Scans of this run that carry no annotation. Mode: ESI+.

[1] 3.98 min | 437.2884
437.2853:999 435.2726:225 419.2738:148 265.0549:115 371.0435:91 379.2095:86 355.1567:80 196.1683:77 251.1622:75 265.1331:75 399.1175:72 177.0628:70 306.2443:70 253.1366:68 356.1035:67 337.0973:61 252.1621:59 125.0934:54 311.2127:46 353.1596:46 417.2519:46 420.1584:46 435.2279:46 435.1264:41 368.2245:36 420.2876:36

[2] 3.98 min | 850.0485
807.9980:999 850.0602:267 809.0131:167 289.1775:124 543.9620:75 675.9838:73 141.0932:72 369.1484:67 350.2357:66 219.1385:65 590.3708:65 251.0893:64 702.3782:64 200.1181:64 212.9165:64 233.0792:64 563.9654:57 620.2743:57 441.2621:56 109.0604:54 195.1146:54 308.9734:54 244.9252:53 271.1390:53 294.9724:53 207.1331:52 482.0283:51 807.3943:51 248.9151:50 357.9531:50 359.1994:50 163.0733:49 242.1599:49 330.2343:49 225.1492:49 338.1269:49

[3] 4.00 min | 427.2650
427.2636:999 425.2503:190 287.1197:143 225.1474:135 409.2625:133 155.0667:127 116.0745:123 133.0832:119 425.2097:111 313.1606:103 327.1297:101 389.2619:99 208.0789:95 235.1425:95 255.0238:93 267.1270:81 416.1388:81 217.1585:79 293.2050:71 349.2425:71 328.2267:69 239.1374:67 409.2281:52 351.2103:50 283.1507:48

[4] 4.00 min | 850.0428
808.0038:999 451.9517:127 808.9958:122 675.9832:107 175.1104:99 246.9221:90 627.4518:88 313.1790:85 209.1155:84 227.9286:79 299.9239:77 635.9557:77 161.1062:76 212.2086:76 431.9565:76 283.1458:75 313.0980:74 695.9963:74 437.2665:73 375.1967:71 390.9875:70 245.9447:69 91.0507:67 152.0563:67 191.0763:67 456.9499:67 221.1198:66 248.9057:65 443.2285:65 177.0774:63 279.1628:63 391.9406:63 415.1452:63 273.9891:62 459.1881:62 606.2090:62

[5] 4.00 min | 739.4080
739.4062:999 737.3556:307 193.1255:232 401.2837:207 93.0659:200 454.1614:198 119.0850:194 170.1074:194 387.1612:162 303.0863:151 297.1107:149 250.0972:147 310.0881:145 449.2554:145 261.1508:141 195.0986:138 419.3106:136 159.0768:132 169.0835:132 635.3792:132 354.1131:130 327.1902:128 321.1107:126 411.2060:124 437.2902:124 236.1413:121 453.2347:115 397.2219:111 428.2922:111 681.4268:111 108.0518:109 215.1174:109 665.1165:109 196.1083:104 269.1888:104 320.1003:104

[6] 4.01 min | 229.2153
229.2128:999 192.1842:315 155.1024:218 204.9599:49

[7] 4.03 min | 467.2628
465.2486:999 251.1238:696 309.1726:430 449.2669:420 259.1224:388 121.0424:322 293.1317:317 284.0330:304 173.1517:294 233.0884:285 340.2322:280 225.1168:271 447.2730:266 179.0350:261 156.0703:257 193.1168:257 221.0866:248 175.1122:243 189.0452:243 234.1166:238 391.2665:238 144.1115:224 447.3132:224 369.1645:219 235.1469:210 447.2363:196 307.1172:191 327.2008:191 407.1496:191 247.1297:187 432.2752:182 433.0733:182 256.1479:173 185.1182:163 386.2309:163 331.1624:159

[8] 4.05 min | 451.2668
451.2703:999 335.1774:538 393.2278:326 449.2464:323 448.2823:225 449.3021:225 349.1953:178 377.2031:165 336.1855:154 120.0806:152 363.2368:149 432.2448:134 265.0952:129 269.0914:129 346.1762:129 121.0367:118 161.1304:116 237.1437:114 368.1328:109 233.0894:107 443.7500:107 271.1313:103 403.1969:103 194.0393:100 199.1380:100 262.1091:100 159.0144:98 431.2161:98 100.0451:96 238.1451:96 317.1689:85 413.2019:82 297.1313:76 291.1699:74 350.1999:62 414.2140:49

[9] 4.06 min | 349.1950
307.1324:999 299.1988:919 293.2084:852 331.1799:759 276.2078:679 184.0901:653 233.1171:653 132.0515:559 320.0478:559 291.1693:506 347.2247:466 327.1596:439 303.0274:320 303.1733:213

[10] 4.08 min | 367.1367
367.1343:999 365.1925:155 365.1401:146 267.1624:85 157.1059:74 332.1215:62 250.1607:61 365.2273:57 213.0357:55 339.2599:55 281.1369:54 305.1295:54 177.1585:52 223.1165:51 251.1630:51 163.9989:41 350.2113:40 244.0835:35

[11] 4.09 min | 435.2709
435.2733:999 433.2452:543 209.1485:228 335.1819:209 293.1297:202 199.1092:180 329.1610:166 181.0560:157 223.1024:154 419.2539:150 433.2036:142 418.2270:138 348.1627:130 215.1275:126 250.1106:126 312.2349:123 380.2469:123 433.2843:112 373.2309:109 233.1187:107 340.1339:102 251.1285:97 337.1436:95 417.2648:83 433.3142:81 225.1405:78 431.0769:78 219.1163:76 257.0807:71 304.1310:66 416.2253:50

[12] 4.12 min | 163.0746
163.0751:999 105.0331:185

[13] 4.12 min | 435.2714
435.2695:999 379.1844:128 287.0727:125 233.0712:124 395.2316:114 292.1367:109 127.0762:106 162.0695:101 217.0899:92 177.1256:87 263.1856:86 399.2369:84 183.0994:81 417.2694:81 433.2549:81 138.0220:78 167.0704:78 233.1135:75 419.2845:75 208.0807:73 401.2142:73 173.1245:71 181.0791:70 417.2400:70 433.2207:70 345.1848:68 105.0661:65 392.2388:65 339.1540:63 356.1915:60 239.1404:57 165.0523:52 416.9046:46 175.0999:44 135.1151:35 311.2458:35

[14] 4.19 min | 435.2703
435.2672:999 416.2170:176 433.2397:159 417.2550:127 209.0741:97 317.1729:97 223.1355:92 311.2093:85 418.2648:84 417.1878:80 318.1834:77 231.0813:74 392.2245:74 375.2232:70 347.2045:54 331.1187:52 334.1664:47 357.1610:47 352.1950:39 346.2219:30 433.5212:30

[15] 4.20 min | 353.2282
353.2272:999 351.1740:101 241.1676:89 127.0731:64 183.0636:64 295.1447:64 207.0228:62 263.1649:62 351.2105:54 137.1304:53 301.1659:52 138.9843:50 283.1146:50 159.1136:47 277.1327:47 327.1459:47 310.2218:47 165.0520:45 243.1556:45 335.2220:38 333.1809:33 215.1380:32 311.1887:30 330.3135:29 237.1820:26 99.0422:24 335.1750:16

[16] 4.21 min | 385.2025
385.2026:999 321.2066:105 353.1877:99 367.2419:97 367.2748:94 163.1045:93 294.2206:86 245.0597:76 253.1435:73 177.0533:67 367.2203:65 366.2405:64 217.1376:60 143.0702:56 370.1653:54 383.1632:54 365.2324:50 383.3086:45 280.1999:41 333.2366:39 305.1688:33 343.1452:27

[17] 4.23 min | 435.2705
435.2694:999 433.2558:508 300.1680:173 147.0780:164 416.2542:142 93.0682:135 178.0651:127 260.2061:127 105.0576:124 394.2092:124 388.1201:122 302.1511:120 173.0467:113 349.1987:107 411.1476:102 419.2097:102 286.1382:98 293.2086:98 345.1647:98 224.1438:93 304.1189:87 349.1412:84 293.1363:82 401.1955:55

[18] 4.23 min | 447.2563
447.2576:999 411.2776:739 245.1418:647 316.1827:612 154.0455:535 365.1964:450 195.0982:443 269.0995:443 102.0475:429 382.1391:415 431.2164:415 235.1593:408 267.1558:408 397.2276:380 129.0543:373 318.2362:366 341.2084:345 387.1848:345 193.0557:331 347.1728:331 99.0441:324 445.2273:302 335.1802:295 323.0635:281 337.0999:281 310.1622:267 304.1458:260 421.2216:253 261.1086:225 409.1570:197

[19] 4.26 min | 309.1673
309.1698:999 275.1946:143 227.1322:112 105.0333:100 240.2153:96 95.0858:91 307.1887:89 293.2059:86 294.2176:86 227.1602:84 279.1955:83 307.2294:83 233.1437:81 247.1944:81 183.0581:76 275.1121:70 133.0986:64

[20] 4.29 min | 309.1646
309.1680:999 293.2057:368 93.0689:244 307.1492:220 273.1790:185 271.1216:177 157.1230:175 214.0377:161 163.1499:156 263.1619:156 249.1094:142 291.1939:140 154.0558:129 147.0779:126 307.2289:124 292.2179:78 251.7362:40

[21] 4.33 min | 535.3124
535.3145:999 533.3064:268 241.1161:196 219.1288:162 398.1538:149 169.0444:138 175.1100:128 512.0269:126 87.0431:121 309.1666:117 352.2265:113 218.1356:107 288.1802:107 305.1288:107 403.1599:107 76.0478:106 185.1307:106 245.1344:104 157.0855:102 249.1448:96 268.2016:94 362.1420:92 295.1548:90 373.1737:90 437.2924:90 239.1480:87 407.3660:85 433.2652:83 500.2523:81 232.1275:79 281.1500:79 321.1742:79 291.1551:77 177.1230:75 184.0730:74 420.2464:72

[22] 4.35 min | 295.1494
295.1511:999 128.0203:378 249.0090:249 233.1296:229 191.1824:212 143.1047:196 183.0972:189 293.1591:183 241.1591:176 127.1121:169 111.0822:156 87.0382:123 278.2034:120

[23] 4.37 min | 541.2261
541.2233:999 342.9277:145 134.0970:142 395.1687:133 507.5013:130 227.9311:128 271.0439:127 173.0266:125 369.1552:125 539.3092:120 524.3895:118 166.0928:108 113.0940:104 171.1029:104 279.2093:104 404.9951:99 370.1534:96 383.2702:96 230.1719:94 103.0397:91 311.2401:89 322.9242:86 329.2552:82 422.2505:82 538.3692:82 271.1366:80 393.1621:77 143.1078:74 522.3135:74 340.2153:70 480.2249:70 523.2673:70 165.0977:68 491.3654:68 337.1147:67 525.3693:67

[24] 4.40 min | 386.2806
95.0598:999 354.2705:922 341.2751:910 99.0796:871 190.0010:871 129.0512:807 169.0281:768 199.1590:768 300.2042:768 211.1374:756 362.0316:756 384.2653:756 366.2182:743 182.0928:653 301.1398:653 340.2729:653 190.0975:640 216.1423:640 219.0701:640 208.1290:627 291.1887:602 159.1004:589 371.2384:551 288.1136:538 331.2332:538 321.6861:448 258.1053:384 251.1569:371 305.1914:333

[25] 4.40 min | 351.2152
349.1957:999 185.0881:946 107.0849:598 173.0955:598 228.1137:491 283.1617:491 167.1080:357 219.0501:330 349.2920:330 253.2471:321 240.0902:241 291.1138:196

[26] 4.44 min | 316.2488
316.2501:999 149.0586:295 157.0953:174 215.0872:116 129.0938:115 141.0972:96 296.2568:96 171.0975:88 223.2018:88 199.1715:77 217.1397:77 259.2393:77 177.1660:72 238.2447:64 269.1842:45 299.2102:44 85.0273:35 151.1427:24

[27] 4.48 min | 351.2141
351.2103:999 349.1964:244 303.1808:235 334.1716:202 254.1369:199 169.0373:195 230.1472:186 159.0846:177 210.1082:171 308.9920:153 327.1631:144 189.1422:140 293.2184:134 275.1625:131 348.1800:113 294.1807:101 241.1066:79

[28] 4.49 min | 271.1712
271.1714:999 189.1669:393 211.2104:126 237.1553:126 229.9901:100 157.1245:99 212.1991:96 149.0802:95 195.1275:93 149.0637:90 247.9999:87 94.0718:81 229.2171:75 254.1900:74 253.1557:56 213.2072:55 197.0577:50

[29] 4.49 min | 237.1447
237.1487:999 191.1393:245 179.1225:237 163.0826:86

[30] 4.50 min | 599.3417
311.1614:999 89.0555:552 267.1098:268 418.1787:253 431.2664:253 177.1172:250 111.0816:242 123.0414:239 291.1681:239 561.3066:239 339.2238:235 247.1674:231 391.1819:227 597.2413:224 596.4044:220 519.3159:216 258.1581:212 597.3290:212 221.1288:209 312.1598:209 83.0459:201 404.1801:198 246.1457:194 429.2376:186 541.3326:183 313.1564:179 342.1463:179 189.1248:171 125.0943:164 337.1080:157 266.0596:153 400.2985:153 555.4821:153 302.1032:149 539.1754:149 387.1448:145

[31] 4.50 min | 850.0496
807.9945:999 850.0472:645 675.9746:244 809.0024:209 451.9497:171 471.8163:147 471.9518:134 431.9488:123 350.1197:120 513.1586:113 340.8634:109 676.0126:104 206.0637:103 295.0555:99 440.1671:93 199.1464:90 587.1479:86 163.9533:81 326.1194:80 355.9536:78 848.3976:77 503.2669:76 563.9574:74 339.9457:72 165.1092:69 490.2293:69 359.0653:66 460.9645:66 479.2277:66 488.1851:65 788.8888:65 847.4634:65 359.9348:63 432.9253:62 402.1465:61 459.2700:61

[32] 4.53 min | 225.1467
225.1498:999 81.0677:458 95.0846:317 154.0041:288 182.9855:288 209.1565:205 204.0114:171 209.1083:161

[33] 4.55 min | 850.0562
807.9952:999 850.0490:740 248.9171:117 79.0545:115 237.1157:105 675.9903:97 345.9636:92 535.3517:92 809.0032:89 258.9625:84 227.9289:83 153.0928:81 250.9165:81 437.2613:80 583.9700:78 809.9984:78 238.9590:74 232.9185:73 245.1581:72 461.2107:72 237.1675:71 675.9611:71 246.9098:68 535.3896:67 285.9655:66 230.9270:65 440.2338:64 417.1552:61 283.1746:59 364.2079:59 550.2994:59 236.9607:58 474.1134:58 342.9202:57 227.1409:54 341.0828:54

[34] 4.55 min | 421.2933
421.2943:999 404.2828:122 327.1265:110 367.2031:108 291.1588:103 357.2526:101 163.1466:90 202.1603:71 239.0893:68 405.2263:68 384.2548:65 293.1772:62 419.2641:62 403.2739:61 387.1844:58 391.2435:57 419.1658:56 292.9536:54 419.2126:53 402.2649:51 247.1139:46 357.2099:39 331.2045:33 226.1042:28 311.8958:15

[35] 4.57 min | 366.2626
366.2671:999 168.0721:338 307.2470:304 293.0870:249 195.0988:230 158.0821:221 266.1707:178 348.2414:175 332.1891:163 107.0897:160 307.1440:160 363.2189:141 224.1326:129 323.1887:129 161.1279:117 309.2425:108 317.1959:98 297.1279:83 224.0993:65 346.1390:61

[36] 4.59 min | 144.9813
144.9816:999 121.9668:919 122.0143:39

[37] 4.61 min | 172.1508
128.1074:999 100.0777:796 172.1515:481 129.1085:395 156.1344:358 168.1376:337

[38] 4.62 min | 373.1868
373.1885:999 371.2493:276 173.0809:143 328.2219:132 155.0693:127 240.2314:123 101.0252:118 129.0509:114 201.1202:112 268.2657:111 85.1032:109 371.3022:109 174.0953:107 271.1406:105 244.1089:102 259.1888:102 227.1241:100 277.2055:96 345.3033:87 239.1624:83 111.0454:80 273.1819:78 174.0825:74 241.2371:74 247.1811:65 311.1766:63 356.2755:63 175.0894:44 240.1727:29

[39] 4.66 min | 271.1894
271.1924:999 155.1420:668 229.2125:491 211.2102:270 137.1336:259 103.0364:232 251.1955:197 201.0581:189 243.1267:189 247.2220:189 117.0894:180 98.0689:148 83.0488:139 221.0313:139 133.1007:125 243.1700:93 219.8995:46 234.1467:46

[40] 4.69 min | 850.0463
808.0048:999 850.0494:539 809.0024:235 675.9858:143 583.9792:114 451.9430:108 195.1417:105 693.9855:103 309.1296:98 544.9731:93 325.1927:87 357.9580:87 365.1638:79 527.1353:79 378.9400:78 565.9797:76 277.0936:75 770.4893:73 848.5437:72 228.9089:70 233.1539:70 494.9694:70 312.9299:68 447.9508:68 365.1898:67 412.9465:67 814.0370:67 245.1409:65 790.9971:64 338.9287:63 574.2271:63 348.9890:62 439.2080:62 181.9854:59 299.9255:59 319.9243:58

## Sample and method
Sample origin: Homo sapiens
MS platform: maXis
Preparation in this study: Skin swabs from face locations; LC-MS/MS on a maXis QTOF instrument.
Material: facial skin swab
Time: day 14, 88 hours after use
Treatment: Colgate facial cleanser
Study: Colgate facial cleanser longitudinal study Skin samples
